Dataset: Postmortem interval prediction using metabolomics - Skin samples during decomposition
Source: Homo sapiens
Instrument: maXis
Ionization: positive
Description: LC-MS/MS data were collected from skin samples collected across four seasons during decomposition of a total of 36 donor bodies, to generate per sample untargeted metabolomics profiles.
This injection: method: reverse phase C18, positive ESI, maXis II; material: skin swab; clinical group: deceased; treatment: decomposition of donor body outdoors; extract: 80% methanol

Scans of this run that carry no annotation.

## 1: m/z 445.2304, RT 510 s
mz,intensity
107.085,57
130.091,24
178.097,15
179.067,29
180.102,28
187.138,26
216.999,20
221.112,28
235.162,39
258.220,31
259.043,26
277.284,24
284.250,43
303.228,27
304.240,23
315.270,24
353.284,20
361.307,16
389.150,19
389.175,32
407.360,15
408.413,20
409.361,16
426.358,24
427.339,24
442.250,31
443.343,100
443.416,32

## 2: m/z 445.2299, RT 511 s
mz,intensity
161.105,16
166.125,9
169.195,14
172.121,13
217.079,9
231.192,11
233.160,12
235.246,9
239.120,9
253.160,11
259.025,12
285.255,17
289.112,12
303.258,8
315.081,8
333.095,8
345.153,14
345.178,12
389.126,13
389.155,10
425.413,9
425.451,10
426.335,16
427.361,11
443.270,10
443.326,33
443.352,41
445.235,100

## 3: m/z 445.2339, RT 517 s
mz,intensity
97.103,18
147.076,14
148.124,5
165.083,20
177.030,16
223.201,4
229.129,16
259.038,9
268.819,5
289.147,6
315.093,10
333.105,22
343.167,10
359.004,12
359.049,3
360.014,14
371.127,12
389.177,25
405.348,12
425.348,10
427.323,4
429.350,13
443.330,83
443.443,4
445.228,100

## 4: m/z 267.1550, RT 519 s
mz,intensity
85.100,13
249.155,16
265.206,9
267.154,100

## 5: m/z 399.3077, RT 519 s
mz,intensity
95.087,14
114.072,12
160.090,10
169.157,11
172.113,11
175.075,9
290.272,14
339.743,11
356.240,13
359.257,7
379.317,8
380.334,6
397.250,9
397.342,5
397.772,14
399.308,100

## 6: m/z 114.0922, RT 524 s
mz,intensity
96.083,22
114.093,100

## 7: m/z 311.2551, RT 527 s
mz,intensity
153.125,24
163.115,30
179.185,12
195.114,5
203.121,22
251.188,19
275.201,16
293.209,24
294.206,15
309.185,21
311.257,100

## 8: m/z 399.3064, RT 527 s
mz,intensity
149.096,9
163.068,13
199.071,9
207.094,8
254.866,4
256.192,11
274.957,5
278.133,14
326.254,15
379.311,10
397.379,6
399.305,100

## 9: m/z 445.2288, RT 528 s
mz,intensity
101.072,14
116.087,16
132.106,8
174.123,10
182.121,17
217.196,8
235.035,4
259.029,21
299.265,8
315.217,15
334.367,9
343.169,10
349.188,7
371.140,11
375.325,9
389.110,10
397.347,9
422.910,9
427.354,9
428.118,9
428.308,10
429.038,8
431.107,6
443.262,14
443.332,59
445.227,100

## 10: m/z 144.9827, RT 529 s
mz,intensity
88.073,13
121.940,23
121.966,78
122.969,13
123.946,12
123.965,15
131.962,16
144.981,100

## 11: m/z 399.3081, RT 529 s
mz,intensity
93.056,48
105.062,100
131.077,41
145.076,76
147.068,81
164.118,68
205.120,76
211.097,81
213.165,63
262.174,68
287.228,67
299.152,63
355.232,73
396.395,79

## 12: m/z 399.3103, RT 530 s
mz,intensity
109.097,7
161.099,14
186.125,8
187.142,9
311.308,2
337.095,7
397.227,3
397.357,6
399.305,100

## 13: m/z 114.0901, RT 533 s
mz,intensity
113.073,4
114.034,11
114.050,20
114.094,100

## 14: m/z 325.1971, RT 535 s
mz,intensity
158.959,7
181.116,9
191.093,6
205.095,8
233.873,4
237.156,9
265.086,6
271.224,4
293.060,2
293.687,3
307.171,8
323.161,4
325.197,100

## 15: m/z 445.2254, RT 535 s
mz,intensity
139.081,14
179.027,10
180.069,14
217.020,15
233.074,20
233.229,11
259.035,28
289.116,9
293.198,10
315.098,11
316.099,12
333.098,17
372.204,9
385.385,10
388.290,14
389.104,10
389.143,10
390.154,11
405.365,11
407.395,16
425.411,16
429.366,16
443.189,4
443.266,11
443.327,100
445.221,79

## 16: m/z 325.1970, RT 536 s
mz,intensity
97.095,2
97.106,2
107.075,3
124.946,6
141.091,6
179.101,2
251.193,6
267.140,4
269.135,5
283.176,5
298.088,5
307.199,4
323.204,1
325.197,100

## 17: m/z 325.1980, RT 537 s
mz,intensity
101.871,1
136.052,4
146.108,4
168.961,2
193.066,3
195.052,4
251.119,4
252.091,2
256.250,3
261.904,4
263.171,3
264.182,4
267.167,1
296.235,3
305.154,4
309.226,3
323.245,3
325.197,100

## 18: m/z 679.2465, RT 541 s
mz,intensity
107.907,2
163.038,2
233.045,2
335.186,3
337.036,2
337.104,52
338.102,12
339.088,2
365.135,100
366.056,2
366.136,24
367.144,3
677.486,3
677.533,4

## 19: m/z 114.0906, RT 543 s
mz,intensity
113.073,13
113.892,10
114.031,11
114.058,13
114.091,100

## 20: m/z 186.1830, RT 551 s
mz,intensity
185.119,19
185.146,14
186.162,16
186.188,100

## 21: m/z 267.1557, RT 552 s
mz,intensity
99.048,100
121.058,67
125.062,64
209.106,74
249.148,76
250.144,57
265.149,58

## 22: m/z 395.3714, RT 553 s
mz,intensity
80.940,15
81.053,22
81.074,18
91.025,15
95.086,38
97.096,21
109.106,23
119.087,16
147.112,16
151.128,14
153.152,14
158.102,29
169.164,22
195.125,22
199.126,14
201.162,12
207.771,20
247.238,20
256.219,13
275.274,13
277.030,17
289.279,19
337.107,37
338.115,26
378.261,13
378.317,11
393.289,20
395.371,100

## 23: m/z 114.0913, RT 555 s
mz,intensity
114.009,6
114.044,19
114.055,20
114.089,100
114.126,23

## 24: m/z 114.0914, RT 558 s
mz,intensity
87.805,100

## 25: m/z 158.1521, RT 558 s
mz,intensity
116.983,26
139.117,16
141.094,5
158.155,100

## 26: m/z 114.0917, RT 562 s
mz,intensity
113.027,9
113.067,12
114.066,13
114.087,100

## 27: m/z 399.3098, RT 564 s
mz,intensity
88.074,5
123.115,7
135.080,5
173.091,8
280.156,9
283.280,3
299.157,8
320.731,3
371.118,7
380.254,6
397.234,4
397.340,11
399.304,100

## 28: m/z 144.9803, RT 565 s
mz,intensity
103.944,10
103.957,13
121.967,100
122.011,5
122.143,3
123.959,10
131.961,10
144.978,87

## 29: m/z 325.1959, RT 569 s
mz,intensity
117.085,6
166.073,8
175.125,14
211.024,8
218.087,10
224.136,8
251.189,10
279.912,19
289.181,12
310.223,9
321.694,4
323.019,8
323.181,14
323.300,10
325.195,100

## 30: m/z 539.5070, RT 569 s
mz,intensity
95.082,24
97.105,24
99.121,21
121.100,30
125.098,23
175.153,19
177.153,15
181.155,23
195.052,14
239.227,44
247.238,65
248.172,19
257.247,33
258.218,25
265.245,61
266.171,15
266.227,15
266.257,31
275.247,25
281.295,22
283.231,38
283.262,100
300.293,16
301.258,16
369.228,21
503.470,27
537.553,18
539.506,23

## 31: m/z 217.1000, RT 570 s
mz,intensity
114.056,100
199.130,84
211.154,71

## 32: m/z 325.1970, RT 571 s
mz,intensity
126.839,3
256.224,7
267.110,7
269.131,8
279.231,7
323.204,13
325.201,100

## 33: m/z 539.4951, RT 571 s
mz,intensity
95.087,22
97.063,33
163.122,22
171.138,37
189.116,23
195.174,28
208.182,21
239.215,33
239.242,40
247.242,24
248.232,22
257.219,27
257.240,24
265.255,100
266.245,56
282.277,40
283.050,21
283.187,24
283.215,40
283.265,61
284.263,27
406.300,20
503.494,33
518.513,27
519.512,26
522.511,28
537.456,34
537.546,20

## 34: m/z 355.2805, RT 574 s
mz,intensity
153.092,14
189.125,9
208.937,7
235.139,12
294.239,9
313.081,11
353.167,3
353.236,8
353.349,7
355.277,100

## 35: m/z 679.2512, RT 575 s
mz,intensity
139.079,2
141.176,2
229.205,2
262.214,2
283.259,3
327.213,3
336.904,2
336.925,2
337.104,53
338.094,12
365.134,100
366.040,4
366.147,30
367.067,3
367.148,5
677.547,5

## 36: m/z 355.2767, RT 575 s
mz,intensity
165.103,95
167.008,100
277.160,95
353.264,83

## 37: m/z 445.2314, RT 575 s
mz,intensity
82.986,14
199.124,10
205.109,14
231.037,16
261.111,8
270.000,14
315.071,15
331.191,14
333.073,5
333.108,19
333.181,12
355.928,9
383.320,9
389.151,17
399.225,10
426.322,17
442.296,6
443.254,20
443.312,26
443.344,27
445.226,100

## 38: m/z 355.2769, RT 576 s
mz,intensity
196.052,94
220.869,75
223.049,100
227.174,62
231.054,88
261.212,79
279.212,81
313.990,92
335.172,42
336.278,94
353.068,88
353.274,71

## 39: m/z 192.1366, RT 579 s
mz,intensity
105.062,21
122.096,66
123.098,23
126.990,7
148.084,17
165.061,25
174.069,26
192.134,100

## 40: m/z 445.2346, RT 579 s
mz,intensity
132.106,12
135.081,12
179.058,12
182.080,12
259.025,12
276.279,14
303.171,9
315.066,11
333.107,17
343.160,5
347.205,6
361.038,9
379.200,7
389.161,26
390.180,13
443.162,9
443.202,7
443.277,11
443.318,33
445.230,100

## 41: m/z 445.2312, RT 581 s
mz,intensity
116.018,7
125.098,5
132.091,11
179.052,20
179.069,14
269.178,13
273.057,8
373.174,10
389.084,8
399.212,10
443.278,25
443.337,47
445.225,100

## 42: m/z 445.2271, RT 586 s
mz,intensity
214.118,6
233.065,13
259.033,14
279.167,13
315.075,13
333.083,10
389.171,11
442.540,22
443.250,12
443.280,22
443.328,42
445.227,100

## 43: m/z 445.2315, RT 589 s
mz,intensity
169.116,19
209.926,13
233.086,8
234.098,21
234.117,13
254.985,5
259.027,30
279.234,15
315.100,20
333.107,26
337.107,14
355.377,7
443.273,17
443.327,80
445.226,100

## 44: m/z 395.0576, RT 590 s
mz,intensity
93.873,6
191.001,13
216.184,19
337.103,100
337.160,8
338.058,11
379.319,12
393.196,14
393.417,15

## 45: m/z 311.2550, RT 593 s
mz,intensity
151.110,4
198.186,13
211.169,20
219.079,22
239.135,13
309.131,17
309.177,4
309.242,20
311.253,100

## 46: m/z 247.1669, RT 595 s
mz,intensity
124.046,23
124.086,100
125.093,9
149.080,10
165.105,11
165.120,13
207.146,13
230.150,18

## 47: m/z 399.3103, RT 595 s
mz,intensity
125.139,93
186.961,89
188.896,100
261.103,91
285.779,82
338.121,81
370.685,95
397.293,58

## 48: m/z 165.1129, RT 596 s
mz,intensity
96.915,15
108.058,9
124.087,30
125.075,19
126.113,14
148.058,9
148.082,27
165.110,100

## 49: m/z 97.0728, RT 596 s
mz,intensity
97.077,100

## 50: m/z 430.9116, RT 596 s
mz,intensity
160.128,5
226.908,16
226.957,100
269.047,13
276.993,14
292.907,13
294.920,11
390.810,23
408.811,10
413.393,13
429.314,16

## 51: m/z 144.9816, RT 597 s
mz,intensity
74.938,8
76.931,7
84.957,7
92.944,7
100.956,6
102.070,7
103.952,7
115.963,13
116.957,8
117.092,7
117.953,6
117.988,9
118.963,6
119.954,6
121.966,100
122.018,7
122.973,15
126.967,5
128.965,7
131.928,5
131.954,6
132.968,30
133.046,2
133.969,16
134.929,8
134.963,16
135.956,6
144.980,90

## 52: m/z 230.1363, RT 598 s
mz,intensity
105.032,13
106.034,6
113.965,6
124.090,5
133.963,2
143.992,6
144.934,8
160.984,7
163.952,6
179.021,7
183.972,5
186.901,3
187.980,8
190.879,8
192.908,4
195.982,3
204.257,5
215.019,8
220.896,7
224.928,7
230.137,100

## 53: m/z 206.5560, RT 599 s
mz,intensity
105.010,39
105.032,100
121.973,11
143.995,44
159.995,13
161.991,21
162.012,32
165.084,20
165.119,16
174.966,14
182.982,19
183.960,8
183.992,14
185.022,20
194.956,13
202.959,18
204.023,5

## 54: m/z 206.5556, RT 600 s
mz,intensity
77.036,8
105.000,9
105.031,100
106.036,15
106.073,10
125.987,7
128.963,11
143.926,3
143.989,18
149.030,8
151.952,6
157.006,5
162.004,17
165.966,2
177.002,8
182.986,8
200.984,8
